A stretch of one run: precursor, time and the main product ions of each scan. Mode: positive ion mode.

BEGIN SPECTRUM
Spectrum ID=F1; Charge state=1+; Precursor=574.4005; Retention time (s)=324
| m/z (Th) | intensity |
| ----- | ----- |
| 565.2271 | 100 |
| 557.3361 | 85 |
| 539.2308 | 67 |
| 556.5076 | 49 |
| 566.0386 | 31 |
| 497.4098 | 23 |
| 555.4993 | 16 |
| 527.0812 | 13 |
| 401.3870 | 13 |
| 487.3145 | 10 |
| 443.3042 | 9 |
| 529.3830 | 9 |
| 516.4312 | 8 |
| 169.1627 | 7 |
| 514.3619 | 7 |
| 123.1046 | 7 |
| 444.3658 | 7 |
| 383.2147 | 6 |
END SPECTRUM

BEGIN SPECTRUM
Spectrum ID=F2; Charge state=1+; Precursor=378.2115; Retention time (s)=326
| m/z (Th) | intensity |
| ----- | ----- |
| 360.3312 | 100 |
| 361.2530 | 58 |
| 99.0414 | 58 |
| 115.0326 | 44 |
| 157.1071 | 40 |
| 141.0626 | 35 |
| 322.1995 | 33 |
| 113.0901 | 33 |
| 111.1399 | 32 |
| 248.1764 | 30 |
| 101.0864 | 26 |
| 321.2050 | 22 |
| 123.1643 | 21 |
| 343.2849 | 18 |
| 320.2825 | 16 |
| 318.2413 | 15 |
| 142.1135 | 12 |
| 109.1080 | 11 |
END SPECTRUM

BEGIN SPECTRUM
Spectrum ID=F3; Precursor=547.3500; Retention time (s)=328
| m/z (Th) | intensity |
| ----- | ----- |
| 547.3517 | 100 |
| 529.4330 | 30 |
| 530.3873 | 19 |
| 487.2118 | 10 |
| 528.5665 | 8 |
| 417.2842 | 5 |
| 538.7833 | 4 |
| 511.6021 | 4 |
| 503.5368 | 4 |
| 512.3117 | 3 |
| 459.3752 | 3 |
| 489.2899 | 3 |
| 362.3766 | 3 |
| 541.0933 | 3 |
| 403.2236 | 2 |
| 393.2708 | 2 |
| 488.2837 | 2 |
| 501.5454 | 2 |
END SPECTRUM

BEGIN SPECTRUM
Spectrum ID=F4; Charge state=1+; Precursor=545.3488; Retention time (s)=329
| m/z (Th) | intensity |
| ----- | ----- |
| 528.2772 | 100 |
| 509.4738 | 51 |
| 510.5056 | 44 |
| 341.3240 | 42 |
| 415.5078 | 41 |
| 401.1938 | 38 |
| 487.3644 | 33 |
| 527.2876 | 32 |
| 499.3845 | 26 |
| 221.1301 | 25 |
| 329.3047 | 24 |
| 489.2483 | 21 |
| 410.5006 | 21 |
| 181.0418 | 20 |
| 355.0711 | 20 |
| 473.4279 | 19 |
| 485.5083 | 19 |
| 214.0222 | 18 |
END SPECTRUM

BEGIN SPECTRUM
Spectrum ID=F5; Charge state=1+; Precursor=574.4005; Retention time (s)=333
| m/z (Th) | intensity |
| ----- | ----- |
| 557.3052 | 100 |
| 556.5297 | 48 |
| 565.1159 | 43 |
| 574.4037 | 43 |
| 539.1645 | 42 |
| 444.2590 | 11 |
| 487.2335 | 10 |
| 529.4053 | 10 |
| 565.9304 | 8 |
| 486.0805 | 7 |
| 341.2705 | 7 |
| 511.2863 | 6 |
| 514.4363 | 6 |
| 123.0659 | 6 |
| 401.1969 | 6 |
| 425.3047 | 5 |
| 500.3066 | 5 |
| 523.2620 | 5 |
END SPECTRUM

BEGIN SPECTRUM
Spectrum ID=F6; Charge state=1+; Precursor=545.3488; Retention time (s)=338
| m/z (Th) | intensity |
| ----- | ----- |
| 272.2950 | 100 |
| 527.3760 | 47 |
| 485.5769 | 20 |
| 510.5707 | 17 |
| 445.3289 | 15 |
| 181.0708 | 11 |
| 479.2480 | 11 |
| 302.2858 | 10 |
| 433.7316 | 9 |
| 461.0027 | 8 |
| 415.4088 | 7 |
| 503.4991 | 7 |
| 235.2093 | 7 |
| 468.1628 | 7 |
| 357.2195 | 7 |
| 322.1308 | 7 |
| 501.4677 | 6 |
| 228.1496 | 6 |
END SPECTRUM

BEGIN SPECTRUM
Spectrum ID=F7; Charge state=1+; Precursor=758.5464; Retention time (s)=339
| m/z (Th) | intensity |
| ----- | ----- |
| 272.2580 | 100 |
| 184.0731 | 6 |
| 100.0753 | 4 |
| 281.0496 | 1 |
END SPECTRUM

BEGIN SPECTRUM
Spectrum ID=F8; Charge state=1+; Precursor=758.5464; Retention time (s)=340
| m/z (Th) | intensity |
| ----- | ----- |
| 272.2789 | 100 |
| 254.2625 | 2 |
END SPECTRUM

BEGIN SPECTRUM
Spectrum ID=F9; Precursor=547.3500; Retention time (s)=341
| m/z (Th) | intensity |
| ----- | ----- |
| 529.3830 | 100 |
| 530.3658 | 56 |
| 487.2366 | 42 |
| 417.2960 | 21 |
| 459.3342 | 18 |
| 503.4282 | 13 |
| 488.3860 | 13 |
| 528.6032 | 12 |
| 538.3898 | 11 |
| 512.4047 | 11 |
| 501.2599 | 10 |
| 511.3532 | 9 |
| 319.2263 | 7 |
| 489.3684 | 7 |
| 485.4147 | 6 |
| 433.3299 | 6 |
| 357.1193 | 5 |
| 431.2527 | 5 |
END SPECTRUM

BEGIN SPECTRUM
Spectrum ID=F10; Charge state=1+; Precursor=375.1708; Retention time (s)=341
| m/z (Th) | intensity |
| ----- | ----- |
| 319.1089 | 100 |
| 263.0464 | 56 |
| 375.1714 | 48 |
END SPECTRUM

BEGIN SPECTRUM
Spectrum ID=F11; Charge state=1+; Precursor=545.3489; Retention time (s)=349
| m/z (Th) | intensity |
| ----- | ----- |
| 528.4983 | 100 |
| 527.3908 | 54 |
| 510.2393 | 26 |
| 325.2109 | 21 |
| 415.2049 | 16 |
| 509.2259 | 15 |
| 501.4036 | 14 |
| 526.3902 | 14 |
| 185.1544 | 14 |
| 372.3157 | 13 |
| 184.0585 | 13 |
| 355.2901 | 12 |
| 299.1356 | 11 |
| 341.3163 | 11 |
| 488.4571 | 11 |
| 499.6879 | 11 |
| 227.1821 | 10 |
| 510.9489 | 9 |
END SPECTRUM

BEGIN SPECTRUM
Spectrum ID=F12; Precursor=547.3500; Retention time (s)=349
| m/z (Th) | intensity |
| ----- | ----- |
| 547.3570 | 100 |
| 133.0858 | 43 |
| 512.3337 | 39 |
| 103.0381 | 26 |
| 227.1279 | 26 |
| 303.3148 | 25 |
| 545.3457 | 24 |
| 482.2791 | 23 |
| 342.1667 | 22 |
| 227.1758 | 22 |
END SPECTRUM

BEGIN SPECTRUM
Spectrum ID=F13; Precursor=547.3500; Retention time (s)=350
| m/z (Th) | intensity |
| ----- | ----- |
| 530.3514 | 100 |
| 529.3867 | 91 |
| 538.1574 | 30 |
| 512.3713 | 27 |
| 511.3452 | 26 |
| 417.2450 | 17 |
| 487.2101 | 15 |
| 528.5362 | 10 |
| 538.9561 | 8 |
| 418.2467 | 7 |
| 459.3512 | 7 |
| 488.2730 | 6 |
| 489.2974 | 6 |
| 475.0889 | 6 |
| 501.3358 | 5 |
| 531.0381 | 4 |
| 449.1596 | 4 |
| 359.3097 | 4 |
END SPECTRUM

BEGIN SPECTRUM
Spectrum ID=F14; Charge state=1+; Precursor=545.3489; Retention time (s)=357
| m/z (Th) | intensity |
| ----- | ----- |
| 527.4850 | 100 |
| 510.3454 | 33 |
| 415.3754 | 30 |
| 487.4120 | 27 |
| 528.4001 | 22 |
| 526.4972 | 21 |
| 327.2675 | 20 |
| 457.2178 | 20 |
| 281.2549 | 18 |
| 341.2329 | 14 |
| 529.1969 | 12 |
| 509.3758 | 11 |
| 499.5403 | 11 |
| 417.2221 | 10 |
| 450.4159 | 10 |
| 307.1404 | 9 |
| 240.1403 | 9 |
| 537.0316 | 9 |
END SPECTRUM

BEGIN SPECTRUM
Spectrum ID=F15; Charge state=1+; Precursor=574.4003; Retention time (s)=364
| m/z (Th) | intensity |
| ----- | ----- |
| 557.2714 | 100 |
| 539.3620 | 62 |
| 556.4990 | 44 |
| 487.4399 | 29 |
| 497.3102 | 18 |
| 555.7477 | 15 |
| 424.9189 | 14 |
| 253.2582 | 13 |
| 385.2062 | 12 |
| 383.2243 | 12 |
| 481.2316 | 11 |
| 516.4481 | 10 |
| 444.4431 | 9 |
| 529.3908 | 9 |
| 315.2873 | 9 |
| 514.3356 | 9 |
| 443.2706 | 8 |
| 225.0927 | 8 |
END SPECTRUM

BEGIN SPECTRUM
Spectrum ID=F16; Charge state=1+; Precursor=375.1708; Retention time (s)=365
| m/z (Th) | intensity |
| ----- | ----- |
| 319.1089 | 100 |
| 263.0463 | 71 |
| 375.1714 | 39 |
END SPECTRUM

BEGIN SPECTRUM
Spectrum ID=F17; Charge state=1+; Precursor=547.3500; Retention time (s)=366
| m/z (Th) | intensity |
| ----- | ----- |
| 529.3433 | 100 |
| 530.3884 | 56 |
| 487.3220 | 41 |
| 538.5369 | 13 |
| 488.3797 | 13 |
| 417.3505 | 11 |
| 511.5079 | 11 |
| 512.3353 | 10 |
| 515.3848 | 9 |
| 485.4482 | 9 |
| 359.3270 | 8 |
| 363.3800 | 7 |
| 489.1926 | 7 |
| 503.0231 | 6 |
| 470.3860 | 6 |
| 517.3318 | 6 |
| 165.0806 | 6 |
| 295.3168 | 6 |
END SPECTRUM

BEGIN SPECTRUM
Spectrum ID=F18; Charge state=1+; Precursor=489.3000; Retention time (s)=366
| m/z (Th) | intensity |
| ----- | ----- |
| 472.3160 | 100 |
| 433.2259 | 64 |
| 432.2831 | 21 |
| 471.3387 | 16 |
| 377.1659 | 5 |
| 376.1843 | 3 |
| 360.2838 | 2 |
| 431.2739 | 2 |
END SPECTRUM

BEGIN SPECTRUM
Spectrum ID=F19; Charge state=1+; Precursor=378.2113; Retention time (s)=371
| m/z (Th) | intensity |
| ----- | ----- |
| 360.2220 | 100 |
| 361.1369 | 74 |
| 99.0773 | 68 |
| 115.0894 | 53 |
| 322.1852 | 45 |
| 157.1035 | 43 |
| 113.0636 | 42 |
| 248.2136 | 40 |
| 141.0753 | 25 |
| 138.9750 | 24 |
| 95.0953 | 24 |
| 111.0311 | 24 |
| 342.2585 | 22 |
| 359.2701 | 20 |
| 318.0897 | 18 |
| 171.0399 | 16 |
| 142.1487 | 13 |
| 179.0865 | 13 |
END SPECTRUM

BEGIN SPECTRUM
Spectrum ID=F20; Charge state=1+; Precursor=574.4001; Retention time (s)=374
| m/z (Th) | intensity |
| ----- | ----- |
| 557.3646 | 100 |
| 539.3161 | 45 |
| 556.4470 | 39 |
| 538.6281 | 12 |
| 555.4549 | 12 |
| 497.3623 | 11 |
| 516.3272 | 9 |
| 514.3040 | 9 |
| 523.3835 | 8 |
| 565.5749 | 8 |
| 444.3690 | 7 |
| 481.4161 | 7 |
| 479.2454 | 7 |
| 401.3104 | 6 |
| 529.5056 | 6 |
| 521.2476 | 6 |
| 515.4570 | 6 |
| 313.3101 | 6 |
END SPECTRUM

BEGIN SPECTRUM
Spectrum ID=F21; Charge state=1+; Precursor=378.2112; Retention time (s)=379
| m/z (Th) | intensity |
| ----- | ----- |
| 360.3500 | 100 |
| 361.2664 | 86 |
| 99.0101 | 53 |
| 157.0986 | 44 |
| 115.0816 | 43 |
| 113.0761 | 41 |
| 97.1229 | 40 |
| 248.1446 | 36 |
| 111.1290 | 31 |
| 123.0897 | 24 |
| 141.1134 | 24 |
| 101.1333 | 20 |
| 94.9456 | 18 |
| 343.3108 | 15 |
| 137.1795 | 13 |
| 159.1646 | 12 |
| 290.2925 | 11 |
| 231.1318 | 10 |
END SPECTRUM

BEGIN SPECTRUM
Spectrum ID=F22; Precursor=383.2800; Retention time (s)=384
| m/z (Th) | intensity |
| ----- | ----- |
| 271.1763 | 100 |
| 365.3094 | 15 |
| 323.2085 | 4 |
| 253.1070 | 4 |
| 295.1541 | 2 |
| 347.2106 | 2 |
| 337.4152 | 2 |
| 123.0758 | 1 |
| 309.3368 | 1 |
| 195.0929 | 1 |
| 137.1491 | 1 |
END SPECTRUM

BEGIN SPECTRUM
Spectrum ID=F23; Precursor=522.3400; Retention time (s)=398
| m/z (Th) | intensity |
| ----- | ----- |
| 184.0730 | 100 |
| 185.0767 | 38 |
| 186.0774 | 28 |
| 504.3348 | 4 |
| 104.1067 | 4 |
| 105.1098 | 1 |
| 503.5021 | 1 |
END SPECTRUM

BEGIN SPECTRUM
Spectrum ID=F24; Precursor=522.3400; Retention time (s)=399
| m/z (Th) | intensity |
| ----- | ----- |
| 504.3394 | 100 |
| 184.0379 | 71 |
| 185.0507 | 30 |
| 186.0381 | 20 |
| 503.3378 | 18 |
| 502.3650 | 4 |
| 124.9826 | 2 |
END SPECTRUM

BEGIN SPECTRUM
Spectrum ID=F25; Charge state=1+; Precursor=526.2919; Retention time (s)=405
| m/z (Th) | intensity |
| ----- | ----- |
| 508.2710 | 100 |
| 385.2762 | 34 |
| 509.3150 | 3 |
| 311.2760 | 3 |
| 467.2773 | 2 |
| 181.0448 | 2 |
| 465.2538 | 2 |
| 483.2319 | 2 |
| 293.2746 | 2 |
| 482.2576 | 1 |
END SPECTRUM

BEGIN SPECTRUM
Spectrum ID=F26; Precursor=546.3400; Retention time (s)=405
| m/z (Th) | intensity |
| ----- | ----- |
| 184.0730 | 100 |
| 104.1066 | 44 |
| 546.3439 | 33 |
| 185.0767 | 33 |
| 186.0773 | 19 |
| 105.1098 | 13 |
| 528.3344 | 12 |
| 527.3325 | 3 |
| 167.9790 | 3 |
| 485.2021 | 3 |
| 125.0000 | 2 |
| 258.1097 | 1 |
| 259.1138 | 1 |
| 133.0846 | 1 |
END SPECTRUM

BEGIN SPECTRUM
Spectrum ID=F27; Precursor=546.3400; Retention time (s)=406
| m/z (Th) | intensity |
| ----- | ----- |
| 527.3617 | 100 |
| 528.3405 | 47 |
| 184.0541 | 26 |
| 546.3369 | 8 |
| 185.0498 | 7 |
| 529.3681 | 6 |
| 526.7491 | 4 |
| 186.0243 | 2 |
| 485.2578 | 1 |
END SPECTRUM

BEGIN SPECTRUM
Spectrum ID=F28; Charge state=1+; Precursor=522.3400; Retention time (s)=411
| m/z (Th) | intensity |
| ----- | ----- |
| 184.0731 | 100 |
| 104.1067 | 40 |
| 185.0768 | 35 |
| 186.0774 | 23 |
| 522.3450 | 17 |
| 105.1099 | 13 |
| 504.3351 | 9 |
| 339.2794 | 2 |
| 503.3314 | 2 |
| 124.9997 | 2 |
| 106.1106 | 2 |
| 338.2760 | 1 |
END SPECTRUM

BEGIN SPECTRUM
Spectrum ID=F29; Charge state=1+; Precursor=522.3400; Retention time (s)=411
| m/z (Th) | intensity |
| ----- | ----- |
| 504.3957 | 100 |
| 503.4348 | 42 |
| 184.0699 | 24 |
| 185.1084 | 10 |
| 186.0667 | 6 |
| 502.4558 | 4 |
END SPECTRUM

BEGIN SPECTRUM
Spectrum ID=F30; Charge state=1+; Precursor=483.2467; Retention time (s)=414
| m/z (Th) | intensity |
| ----- | ----- |
| 483.2475 | 100 |
| 184.0730 | 99 |
| 104.1067 | 39 |
| 146.9816 | 22 |
| 464.3127 | 12 |
| 337.2731 | 11 |
| 185.0767 | 5 |
| 439.2214 | 3 |
| 299.2575 | 3 |
| 465.3167 | 2 |
| 258.1093 | 2 |
| 105.1099 | 2 |
| 359.2550 | 2 |
| 405.2393 | 1 |
END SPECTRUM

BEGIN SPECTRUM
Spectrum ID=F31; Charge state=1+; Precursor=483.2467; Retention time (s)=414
| m/z (Th) | intensity |
| ----- | ----- |
| 464.3639 | 100 |
| 465.3419 | 44 |
| 184.0746 | 33 |
| 104.0969 | 14 |
| 359.3641 | 4 |
| 146.9612 | 3 |
| 185.0756 | 3 |
| 337.4006 | 2 |
| 466.2770 | 2 |
| 439.2433 | 2 |
END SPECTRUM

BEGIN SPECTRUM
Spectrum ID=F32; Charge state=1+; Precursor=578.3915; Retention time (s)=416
| m/z (Th) | intensity |
| ----- | ----- |
| 520.4305 | 100 |
| 561.3718 | 15 |
| 560.5868 | 14 |
| 559.6121 | 10 |
| 519.7414 | 7 |
| 569.3599 | 5 |
| 543.3815 | 4 |
| 570.1870 | 4 |
| 518.5671 | 3 |
| 405.3070 | 3 |
| 542.5121 | 3 |
| 545.5396 | 2 |
| 141.1314 | 2 |
| 448.2955 | 1 |
| 390.2052 | 1 |
| 521.7036 | 1 |
| 541.6006 | 1 |
| 407.3807 | 1 |
END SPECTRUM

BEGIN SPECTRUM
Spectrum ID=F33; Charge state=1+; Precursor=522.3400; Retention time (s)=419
| m/z (Th) | intensity |
| ----- | ----- |
| 504.3794 | 100 |
| 184.0451 | 17 |
| 503.4995 | 10 |
| 185.0804 | 8 |
| 186.0779 | 4 |
| 502.3939 | 4 |
| 505.2483 | 2 |
END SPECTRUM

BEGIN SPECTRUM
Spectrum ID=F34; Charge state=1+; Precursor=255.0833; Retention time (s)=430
| m/z (Th) | intensity |
| ----- | ----- |
| 237.1523 | 100 |
| 195.1145 | 51 |
| 219.2166 | 21 |
| 209.1612 | 20 |
| 213.0418 | 11 |
| 167.1083 | 10 |
| 197.1810 | 8 |
| 181.1364 | 8 |
| 236.1967 | 7 |
| 123.1052 | 6 |
| 227.1766 | 6 |
| 191.2298 | 6 |
| 153.0816 | 4 |
| 199.1472 | 4 |
| 113.0738 | 4 |
| 177.1400 | 4 |
| 109.1402 | 3 |
| 223.2574 | 3 |
END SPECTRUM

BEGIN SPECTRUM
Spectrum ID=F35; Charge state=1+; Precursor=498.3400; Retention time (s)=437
| m/z (Th) | intensity |
| ----- | ----- |
| 184.0731 | 100 |
| 185.0768 | 41 |
| 186.0777 | 31 |
| 104.1069 | 4 |
| 480.3364 | 3 |
| 156.0892 | 1 |
| 125.0005 | 1 |
| 197.2048 | 1 |
END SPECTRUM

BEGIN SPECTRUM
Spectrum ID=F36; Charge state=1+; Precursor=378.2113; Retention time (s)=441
| m/z (Th) | intensity |
| ----- | ----- |
| 360.2710 | 100 |
| 361.1570 | 62 |
| 99.0588 | 48 |
| 97.1040 | 34 |
| 318.0668 | 31 |
| 115.0524 | 30 |
| 157.1370 | 26 |
| 123.0526 | 26 |
| 343.2556 | 25 |
| 101.1385 | 24 |
| 113.1403 | 23 |
| 248.2618 | 22 |
| 111.1338 | 19 |
| 359.3911 | 19 |
| 141.0192 | 16 |
| 195.1214 | 15 |
| 137.1678 | 11 |
| 320.2640 | 10 |
END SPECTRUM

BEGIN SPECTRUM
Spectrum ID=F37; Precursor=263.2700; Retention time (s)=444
| m/z (Th) | intensity |
| ----- | ----- |
| 132.1098 | 100 |
| 245.1766 | 39 |
| 205.2428 | 4 |
| 217.1786 | 3 |
| 203.0377 | 3 |
| 123.0847 | 3 |
| 146.1576 | 3 |
| 221.1755 | 2 |
| 246.2120 | 2 |
| 227.0750 | 2 |
| 235.2560 | 2 |
| 151.1031 | 2 |
| 189.1670 | 2 |
| 109.1330 | 2 |
| 175.1642 | 2 |
| 219.1775 | 2 |
| 135.1284 | 2 |
| 187.1914 | 1 |
END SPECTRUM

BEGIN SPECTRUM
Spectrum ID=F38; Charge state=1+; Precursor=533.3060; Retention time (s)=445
| m/z (Th) | intensity |
| ----- | ----- |
| 515.4658 | 100 |
| 524.8625 | 29 |
| 516.3691 | 22 |
| 475.1906 | 19 |
| 473.3462 | 18 |
| 514.6776 | 18 |
| 497.4572 | 17 |
| 403.3620 | 10 |
| 392.2713 | 10 |
| 487.4183 | 9 |
| 445.3587 | 8 |
| 489.3835 | 8 |
| 471.4015 | 8 |
| 419.2910 | 7 |
| 498.3404 | 7 |
| 433.3006 | 7 |
| 377.3101 | 6 |
| 459.3601 | 5 |
END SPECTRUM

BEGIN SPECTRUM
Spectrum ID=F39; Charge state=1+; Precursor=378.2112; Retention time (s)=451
| m/z (Th) | intensity |
| ----- | ----- |
| 360.2792 | 100 |
| 361.1992 | 70 |
| 115.1093 | 50 |
| 99.0713 | 38 |
| 123.0772 | 32 |
| 113.0486 | 31 |
| 157.0985 | 27 |
| 101.1279 | 24 |
| 195.1749 | 21 |
| 248.1905 | 20 |
| 141.0774 | 19 |
| 111.1177 | 17 |
| 109.0932 | 17 |
| 342.2882 | 17 |
| 95.1200 | 14 |
| 332.2159 | 14 |
| 320.2915 | 14 |
| 343.1968 | 13 |
END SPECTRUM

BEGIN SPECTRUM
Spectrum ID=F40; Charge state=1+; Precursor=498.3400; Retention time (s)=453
| m/z (Th) | intensity |
| ----- | ----- |
| 184.0730 | 100 |
| 104.1067 | 38 |
| 185.0767 | 35 |
| 186.0774 | 21 |
| 105.1099 | 12 |
| 498.3455 | 10 |
| 480.3339 | 7 |
| 479.3322 | 3 |
| 124.9996 | 2 |
| 315.2804 | 2 |
| 314.2763 | 2 |
| 258.1100 | 2 |
| 106.1102 | 1 |
| 259.1131 | 1 |
END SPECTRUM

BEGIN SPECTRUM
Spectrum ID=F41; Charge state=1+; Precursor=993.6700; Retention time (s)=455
| m/z (Th) | intensity |
| ----- | ----- |
| 184.0731 | 100 |
| 497.3427 | 61 |
| 104.1067 | 60 |
| 496.3396 | 42 |
| 498.3449 | 42 |
| 185.0768 | 20 |
| 479.3318 | 11 |
| 105.1099 | 11 |
| 478.3287 | 8 |
| 186.0775 | 7 |
| 480.3348 | 6 |
| 258.1097 | 3 |
| 124.9997 | 2 |
| 313.2734 | 2 |
| 314.2768 | 1 |
END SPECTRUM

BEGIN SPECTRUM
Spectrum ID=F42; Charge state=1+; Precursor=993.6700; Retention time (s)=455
| m/z (Th) | intensity |
| ----- | ----- |
| 497.3907 | 100 |
| 496.4243 | 77 |
| 498.3525 | 55 |
| 600.4982 | 44 |
| 601.4532 | 33 |
| 599.4760 | 25 |
| 479.3663 | 14 |
| 478.3527 | 11 |
| 480.3668 | 8 |
| 511.3870 | 8 |
| 510.3950 | 5 |
| 512.3873 | 4 |
| 975.6930 | 2 |
| 934.6995 | 2 |
| 499.1318 | 1 |
END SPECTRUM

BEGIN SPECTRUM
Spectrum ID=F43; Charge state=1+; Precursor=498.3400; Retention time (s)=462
| m/z (Th) | intensity |
| ----- | ----- |
| 184.0730 | 100 |
| 104.1066 | 48 |
| 185.0766 | 45 |
| 186.0772 | 32 |
| 498.3442 | 31 |
| 105.1099 | 16 |
| 480.3346 | 12 |
| 106.1105 | 2 |
| 259.1113 | 2 |
| 124.9990 | 1 |
| 315.2782 | 1 |
| 313.2680 | 1 |
| 449.3611 | 1 |
| 342.3868 | 1 |
| 267.1721 | 1 |
| 170.9791 | 1 |
END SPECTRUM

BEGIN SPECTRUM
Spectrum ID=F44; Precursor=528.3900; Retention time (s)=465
| m/z (Th) | intensity |
| ----- | ----- |
| 184.0730 | 100 |
| 104.1067 | 43 |
| 528.3923 | 38 |
| 510.3820 | 11 |
| 258.1096 | 3 |
| 345.3261 | 2 |
END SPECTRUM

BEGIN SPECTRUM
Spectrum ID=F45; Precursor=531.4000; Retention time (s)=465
| m/z (Th) | intensity |
| ----- | ----- |
| 184.0731 | 100 |
| 531.4041 | 71 |
| 104.1067 | 43 |
| 185.0768 | 35 |
| 186.0775 | 20 |
| 513.3943 | 18 |
| 105.1099 | 14 |
| 512.3914 | 6 |
| 348.3401 | 2 |
| 258.1093 | 1 |
| 106.1103 | 1 |
| 260.1133 | 1 |
END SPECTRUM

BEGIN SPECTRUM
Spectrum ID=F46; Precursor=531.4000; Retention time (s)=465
| m/z (Th) | intensity |
| ----- | ----- |
| 513.3946 | 100 |
| 512.4135 | 95 |
| 184.0322 | 34 |
| 531.3989 | 13 |
| 185.0536 | 12 |
| 511.7541 | 8 |
| 186.0804 | 5 |
| 514.0748 | 3 |
END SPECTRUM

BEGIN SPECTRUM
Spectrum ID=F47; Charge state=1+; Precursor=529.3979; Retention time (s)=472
| m/z (Th) | intensity |
| ----- | ----- |
| 184.0730 | 100 |
| 104.1066 | 38 |
| 185.0766 | 21 |
| 512.3914 | 11 |
| 105.1099 | 9 |
| 347.3365 | 2 |
| 124.9992 | 1 |
| 258.1093 | 1 |
END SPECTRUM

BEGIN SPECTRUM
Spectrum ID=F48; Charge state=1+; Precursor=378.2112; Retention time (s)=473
| m/z (Th) | intensity |
| ----- | ----- |
| 361.1769 | 100 |
| 360.2468 | 85 |
| 99.0517 | 46 |
| 115.0668 | 42 |
| 112.9207 | 41 |
| 157.1508 | 37 |
| 97.0674 | 36 |
| 141.1344 | 29 |
| 318.1576 | 28 |
| 101.1153 | 28 |
| 248.1386 | 25 |
| 196.2085 | 21 |
| 195.1429 | 19 |
| 155.0730 | 17 |
| 111.0835 | 16 |
| 319.2476 | 15 |
| 359.3380 | 14 |
| 231.1516 | 14 |
END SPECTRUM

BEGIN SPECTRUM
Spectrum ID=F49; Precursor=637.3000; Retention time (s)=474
| m/z (Th) | intensity |
| ----- | ----- |
| 581.9222 | 100 |
| 581.1849 | 59 |
| 526.5876 | 27 |
| 528.5486 | 3 |
END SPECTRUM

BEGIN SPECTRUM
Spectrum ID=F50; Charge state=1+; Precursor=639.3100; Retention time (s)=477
| m/z (Th) | intensity |
| ----- | ----- |
| 583.2481 | 100 |
| 527.1856 | 29 |
| 582.2453 | 26 |
| 526.1829 | 16 |
| 639.3105 | 14 |
| 394.0890 | 8 |
| 395.0909 | 6 |
| 393.0858 | 5 |
| 337.0232 | 3 |
| 338.0267 | 3 |
| 471.1232 | 3 |
| 525.1807 | 2 |
| 339.0281 | 2 |
| 470.1207 | 2 |
| 581.2424 | 2 |
END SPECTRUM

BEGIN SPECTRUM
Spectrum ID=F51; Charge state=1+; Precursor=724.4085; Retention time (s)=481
| m/z (Th) | intensity |
| ----- | ----- |
| 706.6219 | 100 |
| 664.4421 | 65 |
| 707.5438 | 54 |
| 666.5337 | 43 |
| 594.4125 | 39 |
| 705.7310 | 38 |
| 689.7171 | 30 |
| 636.5204 | 27 |
| 663.4610 | 26 |
| 648.4609 | 24 |
| 665.4209 | 22 |
| 689.1019 | 22 |
| 638.4529 | 21 |
| 494.2544 | 20 |
| 379.2491 | 20 |
| 712.9040 | 19 |
| 693.8036 | 18 |
| 335.1508 | 18 |
END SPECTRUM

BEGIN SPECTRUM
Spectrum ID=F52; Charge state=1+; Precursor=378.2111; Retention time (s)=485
| m/z (Th) | intensity |
| ----- | ----- |
| 360.3245 | 100 |
| 361.2240 | 65 |
| 113.0430 | 37 |
| 248.1851 | 32 |
| 115.1003 | 32 |
| 157.0787 | 30 |
| 359.3935 | 29 |
| 123.0730 | 28 |
| 111.0792 | 26 |
| 101.1119 | 26 |
| 141.1526 | 25 |
| 318.2182 | 22 |
| 195.1326 | 15 |
| 109.1470 | 15 |
| 301.3252 | 14 |
| 342.3169 | 13 |
| 343.1972 | 13 |
| 171.1769 | 11 |
END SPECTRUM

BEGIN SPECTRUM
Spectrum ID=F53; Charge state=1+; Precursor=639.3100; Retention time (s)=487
| m/z (Th) | intensity |
| ----- | ----- |
| 583.2484 | 100 |
| 527.1855 | 34 |
| 582.2454 | 21 |
| 526.1828 | 17 |
| 639.3098 | 13 |
| 394.0892 | 10 |
| 395.0905 | 9 |
| 393.0854 | 5 |
| 338.0268 | 4 |
| 337.0241 | 3 |
| 471.1221 | 3 |
| 339.0287 | 3 |
| 470.1187 | 3 |
| 525.1816 | 2 |
| 147.1167 | 1 |
| 148.1202 | 1 |
| 581.2545 | 1 |
END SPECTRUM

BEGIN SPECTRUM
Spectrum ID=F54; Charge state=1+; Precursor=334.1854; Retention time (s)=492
| m/z (Th) | intensity |
| ----- | ----- |
| 317.2066 | 100 |
| 316.2197 | 71 |
| 169.1581 | 31 |
| 101.0608 | 27 |
| 97.0596 | 27 |
| 171.1933 | 26 |
| 157.1681 | 22 |
| 299.1406 | 19 |
| 274.2418 | 18 |
| 115.1273 | 18 |
| 99.1281 | 18 |
| 149.1974 | 18 |
| 113.1307 | 18 |
| 167.1382 | 17 |
| 215.1867 | 16 |
| 111.1244 | 13 |
| 123.0576 | 8 |
| 109.1341 | 8 |
END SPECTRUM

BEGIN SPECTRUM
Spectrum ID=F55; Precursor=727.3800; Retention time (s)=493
| m/z (Th) | intensity |
| ----- | ----- |
| 669.3301 | 100 |
| 727.3840 | 48 |
| 613.2687 | 35 |
| 369.1817 | 11 |
| 557.2074 | 5 |
| 541.5655 | 2 |
| 399.9396 | 2 |
| 115.0834 | 2 |
| 154.8900 | 2 |
| 177.1847 | 1 |
END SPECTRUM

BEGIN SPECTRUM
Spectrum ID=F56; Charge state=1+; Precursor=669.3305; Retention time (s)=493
| m/z (Th) | intensity |
| ----- | ----- |
| 369.1822 | 100 |
| 613.2692 | 81 |
| 557.2065 | 53 |
| 313.1198 | 32 |
| 669.3312 | 32 |
| 181.0260 | 20 |
| 283.1095 | 13 |
| 245.0937 | 8 |
| 501.1437 | 4 |
| 227.0468 | 3 |
| 383.1982 | 3 |
| 189.0311 | 3 |
| 339.1720 | 3 |
| 353.1875 | 2 |
| 297.1247 | 2 |
| 241.0623 | 2 |
| 327.1353 | 2 |
| 257.0573 | 2 |
END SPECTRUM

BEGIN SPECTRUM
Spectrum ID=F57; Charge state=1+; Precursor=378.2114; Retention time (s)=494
| m/z (Th) | intensity |
| ----- | ----- |
| 360.2995 | 100 |
| 361.2593 | 69 |
| 99.0898 | 58 |
| 115.1440 | 35 |
| 157.0765 | 32 |
| 123.0739 | 31 |
| 113.0868 | 29 |
| 248.1911 | 28 |
| 111.1185 | 26 |
| 101.0759 | 25 |
| 318.1146 | 22 |
| 359.3739 | 21 |
| 343.2304 | 17 |
| 137.1200 | 16 |
| 142.1300 | 15 |
| 319.1544 | 15 |
| 195.1061 | 14 |
| 320.2594 | 11 |
END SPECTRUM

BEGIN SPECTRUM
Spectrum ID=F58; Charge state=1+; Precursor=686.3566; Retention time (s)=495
| m/z (Th) | intensity |
| ----- | ----- |
| 669.3796 | 100 |
| 668.6284 | 14 |
| 651.4571 | 6 |
| 627.5566 | 3 |
| 626.4545 | 3 |
| 667.6373 | 3 |
| 628.4557 | 2 |
| 431.0906 | 2 |
| 609.3962 | 2 |
| 556.2825 | 2 |
| 401.2870 | 2 |
| 386.2234 | 2 |
| 184.0231 | 2 |
| 496.4348 | 2 |
| 641.5491 | 2 |
| 650.3889 | 2 |
| 670.1453 | 1 |
| 610.4851 | 1 |
END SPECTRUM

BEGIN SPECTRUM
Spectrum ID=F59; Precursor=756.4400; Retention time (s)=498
| m/z (Th) | intensity |
| ----- | ----- |
| 669.3304 | 100 |
| 613.2693 | 50 |
| 184.0733 | 27 |
| 369.1823 | 15 |
| 476.8677 | 10 |
| 133.0864 | 10 |
| 557.2140 | 6 |
| 422.3364 | 5 |
| 404.0584 | 5 |
| 460.2027 | 5 |
| 150.8884 | 4 |
| 706.9976 | 4 |
| 539.0057 | 4 |
| 717.7327 | 4 |
| 391.7090 | 4 |
| 721.6155 | 4 |
| 93.1188 | 4 |
| 556.3973 | 4 |
END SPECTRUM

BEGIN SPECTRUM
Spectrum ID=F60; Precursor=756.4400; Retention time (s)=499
| m/z (Th) | intensity |
| ----- | ----- |
| 669.3715 | 100 |
| 747.2903 | 11 |
| 738.5873 | 6 |
| 739.4355 | 5 |
| 636.1121 | 4 |
| 697.4553 | 4 |
| 626.3815 | 3 |
| 721.3588 | 3 |
| 696.5802 | 3 |
| 635.2382 | 2 |
| 698.4938 | 2 |
| 748.1458 | 2 |
| 695.6381 | 2 |
| 737.7000 | 1 |
| 713.6973 | 1 |
| 551.2416 | 1 |
| 342.0803 | 1 |
| 703.6161 | 1 |
END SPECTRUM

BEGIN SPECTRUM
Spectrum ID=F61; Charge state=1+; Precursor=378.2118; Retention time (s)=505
| m/z (Th) | intensity |
| ----- | ----- |
| 319.1906 | 100 |
| 360.2572 | 14 |
| 361.1429 | 10 |
| 318.3676 | 7 |
| 99.0099 | 6 |
| 248.1574 | 5 |
| 157.1186 | 5 |
| 115.0629 | 5 |
| 320.2237 | 5 |
| 113.0347 | 4 |
| 123.0600 | 4 |
| 359.2933 | 3 |
| 343.2324 | 3 |
| 141.0530 | 3 |
| 101.0806 | 3 |
| 337.2519 | 3 |
| 137.1016 | 2 |
| 151.0870 | 2 |
END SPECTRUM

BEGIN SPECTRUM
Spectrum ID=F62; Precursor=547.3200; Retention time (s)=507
| m/z (Th) | intensity |
| ----- | ----- |
| 529.4548 | 100 |
| 530.3441 | 23 |
| 433.2881 | 19 |
| 487.4004 | 18 |
| 417.2668 | 15 |
| 489.3076 | 12 |
| 511.5997 | 10 |
| 528.6039 | 10 |
| 459.4726 | 9 |
| 415.3854 | 8 |
| 493.4717 | 6 |
| 485.4459 | 5 |
| 503.4277 | 4 |
| 471.3602 | 4 |
| 501.4355 | 4 |
| 538.8522 | 4 |
| 512.3847 | 4 |
| 419.3484 | 4 |
END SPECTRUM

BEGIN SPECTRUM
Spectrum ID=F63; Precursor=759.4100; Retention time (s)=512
| m/z (Th) | intensity |
| ----- | ----- |
| 401.2079 | 100 |
| 701.3571 | 50 |
| 184.0732 | 11 |
| 245.0934 | 10 |
| 241.0625 | 6 |
| 371.1972 | 5 |
| 301.1555 | 3 |
| 123.0410 | 2 |
| 645.2994 | 2 |
| 283.2615 | 2 |
| 253.1065 | 1 |
| 284.2660 | 1 |
| 281.0514 | 1 |
| 149.0459 | 1 |
| 478.8646 | 1 |
| 282.0493 | 1 |
| 661.4293 | 1 |
| 137.0569 | 1 |
END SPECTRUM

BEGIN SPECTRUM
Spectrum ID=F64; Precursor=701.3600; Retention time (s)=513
| m/z (Th) | intensity |
| ----- | ----- |
| 401.2081 | 100 |
| 245.0936 | 22 |
| 241.0624 | 14 |
| 701.3572 | 7 |
| 402.2119 | 5 |
| 189.0311 | 5 |
| 371.1980 | 4 |
| 301.1562 | 3 |
| 345.1460 | 2 |
| 315.1353 | 2 |
| 297.1249 | 1 |
END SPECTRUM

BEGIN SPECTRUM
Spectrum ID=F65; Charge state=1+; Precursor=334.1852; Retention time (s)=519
| m/z (Th) | intensity |
| ----- | ----- |
| 316.2379 | 100 |
| 317.1867 | 93 |
| 169.1450 | 41 |
| 157.1077 | 29 |
| 113.1087 | 24 |
| 99.1291 | 21 |
| 149.0529 | 20 |
| 214.9663 | 19 |
| 299.2524 | 19 |
| 115.1567 | 16 |
| 298.2351 | 16 |
| 274.2984 | 16 |
| 109.0889 | 15 |
| 123.1304 | 13 |
| 257.2946 | 13 |
| 306.3394 | 12 |
| 204.2089 | 12 |
| 288.2438 | 11 |
END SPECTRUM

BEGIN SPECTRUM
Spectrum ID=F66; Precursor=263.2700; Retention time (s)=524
| m/z (Th) | intensity |
| ----- | ----- |
| 132.1135 | 100 |
| 245.1804 | 40 |
| 217.2350 | 4 |
| 146.1757 | 3 |
| 221.1255 | 3 |
| 205.0910 | 3 |
| 203.1068 | 3 |
| 235.1211 | 3 |
| 175.1066 | 2 |
| 227.1719 | 2 |
| 165.1611 | 2 |
| 149.1030 | 2 |
| 151.0478 | 2 |
| 135.0706 | 2 |
| 246.1395 | 2 |
| 167.1005 | 2 |
| 207.1160 | 2 |
| 121.0966 | 1 |
END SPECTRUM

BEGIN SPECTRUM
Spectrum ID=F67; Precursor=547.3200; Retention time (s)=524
| m/z (Th) | intensity |
| ----- | ----- |
| 487.2784 | 100 |
| 146.9816 | 97 |
| 488.2820 | 73 |
| 341.3045 | 37 |
| 342.3081 | 21 |
| 147.9850 | 4 |
| 104.1068 | 2 |
| 363.2876 | 2 |
| 364.2918 | 1 |
END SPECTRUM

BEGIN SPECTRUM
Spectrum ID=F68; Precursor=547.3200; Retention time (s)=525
| m/z (Th) | intensity |
| ----- | ----- |
| 487.3276 | 100 |
| 488.2972 | 52 |
| 529.4636 | 8 |
| 530.4520 | 2 |
| 528.5801 | 2 |
| 417.2919 | 1 |
| 511.4442 | 1 |
| 489.3766 | 1 |
END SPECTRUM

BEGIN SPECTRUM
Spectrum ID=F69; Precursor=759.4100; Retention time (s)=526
| m/z (Th) | intensity |
| ----- | ----- |
| 184.0730 | 100 |
| 283.2626 | 20 |
| 401.2078 | 18 |
| 123.0412 | 11 |
| 281.0510 | 11 |
| 661.4431 | 7 |
| 195.1001 | 7 |
| 284.2658 | 7 |
| 299.0621 | 7 |
| 701.3599 | 7 |
| 181.0828 | 6 |
| 251.1237 | 6 |
| 149.0454 | 6 |
| 416.0368 | 6 |
| 415.0359 | 6 |
| 639.4535 | 6 |
| 185.0773 | 5 |
| 137.0564 | 5 |
END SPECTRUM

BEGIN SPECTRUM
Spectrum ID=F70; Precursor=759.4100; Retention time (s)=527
| m/z (Th) | intensity |
| ----- | ----- |
| 701.3936 | 100 |
| 741.6182 | 46 |
| 629.4395 | 43 |
| 742.6230 | 24 |
| 504.1628 | 19 |
| 639.6060 | 18 |
| 699.5995 | 18 |
| 661.4592 | 17 |
| 671.4422 | 16 |
| 503.2686 | 14 |
| 281.0721 | 14 |
| 184.1129 | 13 |
| 724.5853 | 13 |
| 515.4453 | 12 |
| 499.3867 | 11 |
| 430.1442 | 11 |
| 698.8121 | 10 |
| 325.1286 | 10 |
END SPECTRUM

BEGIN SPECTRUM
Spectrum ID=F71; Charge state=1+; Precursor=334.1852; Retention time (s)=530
| m/z (Th) | intensity |
| ----- | ----- |
| 317.2402 | 100 |
| 316.2831 | 84 |
| 169.1552 | 30 |
| 115.1437 | 26 |
| 101.1252 | 26 |
| 149.1564 | 25 |
| 167.0709 | 18 |
| 274.1945 | 18 |
| 171.1991 | 18 |
| 157.1833 | 17 |
| 215.1641 | 15 |
| 99.1138 | 13 |
| 299.2864 | 13 |
| 113.0763 | 13 |
| 122.9828 | 11 |
| 125.0899 | 8 |
| 131.1328 | 8 |
| 278.3202 | 7 |
END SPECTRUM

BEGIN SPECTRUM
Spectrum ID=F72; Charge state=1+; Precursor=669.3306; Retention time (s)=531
| m/z (Th) | intensity |
| ----- | ----- |
| 369.1820 | 100 |
| 613.2686 | 98 |
| 557.2061 | 57 |
| 669.3304 | 44 |
| 313.1196 | 32 |
| 181.0259 | 18 |
| 283.1093 | 12 |
| 245.0935 | 8 |
| 501.1432 | 4 |
| 383.1978 | 4 |
| 339.1715 | 3 |
| 189.0310 | 3 |
| 227.0466 | 3 |
| 353.1873 | 3 |
| 241.0626 | 2 |
| 257.0569 | 2 |
| 297.1244 | 2 |
| 327.1349 | 1 |
END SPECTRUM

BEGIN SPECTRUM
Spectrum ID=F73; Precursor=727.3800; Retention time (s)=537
| m/z (Th) | intensity |
| ----- | ----- |
| 597.2716 | 100 |
| 709.4644 | 81 |
| 667.5698 | 71 |
| 669.4894 | 67 |
| 367.2171 | 39 |
| 425.3252 | 36 |
| 639.4712 | 36 |
| 666.8993 | 34 |
| 495.2882 | 32 |
| 439.3645 | 31 |
| 381.1384 | 27 |
| 710.5397 | 27 |
| 595.4022 | 26 |
| 437.3630 | 26 |
| 539.2769 | 24 |
| 695.5078 | 23 |
| 581.5203 | 23 |
| 309.2650 | 23 |
END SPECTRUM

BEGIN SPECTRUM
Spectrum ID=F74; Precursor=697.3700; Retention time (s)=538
| m/z (Th) | intensity |
| ----- | ----- |
| 680.4711 | 100 |
| 679.4105 | 81 |
| 639.2071 | 33 |
| 567.2570 | 29 |
| 309.2456 | 29 |
| 637.3910 | 21 |
| 609.3116 | 18 |
| 509.3006 | 13 |
| 310.3678 | 12 |
| 311.3458 | 12 |
| 453.1648 | 11 |
| 351.1946 | 11 |
| 353.2823 | 11 |
| 621.2396 | 10 |
| 335.2594 | 10 |
| 437.2422 | 9 |
| 551.3982 | 9 |
| 451.3180 | 9 |
END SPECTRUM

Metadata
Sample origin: Homo sapiens
Instrument: LTQ Velos ETD
Sample: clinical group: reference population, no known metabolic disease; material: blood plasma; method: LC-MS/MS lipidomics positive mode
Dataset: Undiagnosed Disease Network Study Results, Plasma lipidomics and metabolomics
